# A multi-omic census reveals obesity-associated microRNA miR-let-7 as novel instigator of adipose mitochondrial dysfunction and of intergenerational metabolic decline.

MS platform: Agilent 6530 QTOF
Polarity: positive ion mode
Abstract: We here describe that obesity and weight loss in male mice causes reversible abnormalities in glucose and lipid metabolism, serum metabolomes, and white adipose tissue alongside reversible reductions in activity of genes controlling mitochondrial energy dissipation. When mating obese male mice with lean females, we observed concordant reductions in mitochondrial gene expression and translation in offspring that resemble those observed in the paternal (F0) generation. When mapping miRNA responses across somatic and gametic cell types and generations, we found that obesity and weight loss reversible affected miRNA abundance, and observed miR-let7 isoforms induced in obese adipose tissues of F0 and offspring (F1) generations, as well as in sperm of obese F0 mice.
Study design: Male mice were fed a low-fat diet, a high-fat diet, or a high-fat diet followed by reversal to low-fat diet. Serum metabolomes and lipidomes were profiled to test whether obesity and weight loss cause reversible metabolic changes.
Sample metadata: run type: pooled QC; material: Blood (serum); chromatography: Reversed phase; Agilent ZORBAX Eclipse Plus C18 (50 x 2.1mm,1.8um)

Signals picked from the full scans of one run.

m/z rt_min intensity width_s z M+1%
983.702 9.22 7.7e2 3 - -
447.345 9.22 1.7e3 4 - -
766.522 9.22 8.6e2 10 - -
498.898 9.23 1.3e3 4 - -
294.941 9.23 9.1e2 3 - -
498.904 9.23 1.5e3 2 - -
294.937 9.23 1.1e3 16 - -
257.301 9.23 9.4e2 18 - -
65.019 9.23 8.7e2 26 - -
228.268 9.24 3.8e3 14 - -
434.333 9.24 2.9e3 10 - -
443.306 9.24 1.4e3 2 - -
405.299 9.24 1.3e3 17 - -
634.876 9.24 1.2e3 11 - -
441.529 9.24 7.3e2 4 - -
298.345 9.24 7.3e2 2 - -
121.140 9.24 9.0e2 4 - -
184.984 9.24 7.8e2 7 - -
145.109 9.25 1.0e3 3 - -
458.282 9.25 1.5e3 3 - -
147.076 9.25 9.4e2 3 - -
261.131 9.26 1.2e3 11 - -
150.027 9.26 8.4e2 9 - -
455.306 9.27 1.8e3 13 1 39
182.190 9.27 1.1e3 8 - -
178.121 9.27 9.8e2 12 - -
422.322 9.27 1.4e3 9 - -
861.599 9.27 7.9e2 5 - -
766.523 9.28 7.4e2 4 - -
485.187 9.28 1.3e3 2 - -
906.824 9.29 7.4e2 9 - -
158.155 9.29 7.0e2 2 - -
229.269 9.29 7.0e2 3 - -
471.275 9.29 9.0e2 3 - -
447.343 9.30 1.5e3 11 - -
566.889 9.30 1.2e3 9 - -
943.987 9.30 1.2e3 8 - -
923.013 9.30 8.8e2 8 - -
273.167 9.30 8.4e2 3 - -
100.184 9.30 6.9e2 12 - -
860.607 9.30 1.9e3 9 - -
498.902 9.30 1.3e3 8 - -
838.837 9.30 8.0e2 12 - -
685.433 9.30 7.5e2 21 - -
368.420 9.30 7.3e2 4 - -
417.294 9.31 1.7e3 4 - -
702.858 9.31 1.2e3 5 - -
242.927 9.31 1.0e3 3 - -
501.169 9.31 9.2e2 2 - -
894.485 9.31 6.9e2 2 - -
340.356 9.31 1.9e3 15 1 32
443.304 9.31 1.5e3 19 - -
342.374 9.31 1.3e3 8 - -
257.305 9.33 9.3e2 7 - -
124.086 9.33 7.4e2 14 - -
485.191 9.33 1.1e3 10 1 35
145.114 9.33 1.1e3 5 - -
64.081 9.33 9.2e2 13 - -
242.923 9.34 1.6e3 16 - -
103.131 9.34 1.2e3 23 - -
276.165 9.34 9.8e2 16 - -
722.510 9.34 9.6e2 3 - -
663.451 9.34 1.2e3 19 1 61
405.302 9.34 9.6e2 2 - -
114.067 9.35 8.0e2 6 - -
766.530 9.35 7.4e2 14 - -
722.494 9.35 6.7e2 2 - -
420.479 9.36 2.5e3 4 - -
227.125 9.36 1.8e3 19 - -
178.124 9.36 9.8e2 5 - -
582.864 9.36 6.7e2 6 - -
273.167 9.37 7.3e2 3 - -
145.984 9.38 2.6e3 61 - -
634.872 9.38 8.5e2 3 - -
156.042 9.38 7.5e2 10 - -
1014.664 9.38 7.0e2 1 - -
915.408 9.38 9.5e2 8 - -
293.175 9.39 2.8e3 10 - -
702.869 9.39 7.0e2 3 - -
242.928 9.39 1.4e3 5 - -
217.108 9.39 1.4e3 2 - -
158.965 9.39 1.2e3 8 - -
124.086 9.39 9.7e2 4 - -
368.427 9.39 6.8e2 6 - -
145.079 9.40 1.9e3 11 - -
417.299 9.41 1.8e3 12 - -
501.165 9.41 1.2e3 12 - -
997.692 9.41 1.1e3 8 1 69
405.305 9.41 9.7e2 3 - -
916.419 9.41 8.0e2 9 - -
114.068 9.41 8.9e2 5 - -
426.318 9.41 7.6e2 3 - -
122.056 9.42 1.6e3 3 - -
459.272 9.42 1.3e3 12 - -
446.885 9.42 7.7e2 2 - -
664.454 9.42 7.6e2 6 - -
178.122 9.43 1.4e3 12 - -
422.327 9.43 1.2e3 8 - -
999.692 9.44 7.9e2 14 - -
150.024 9.44 6.9e2 3 - -
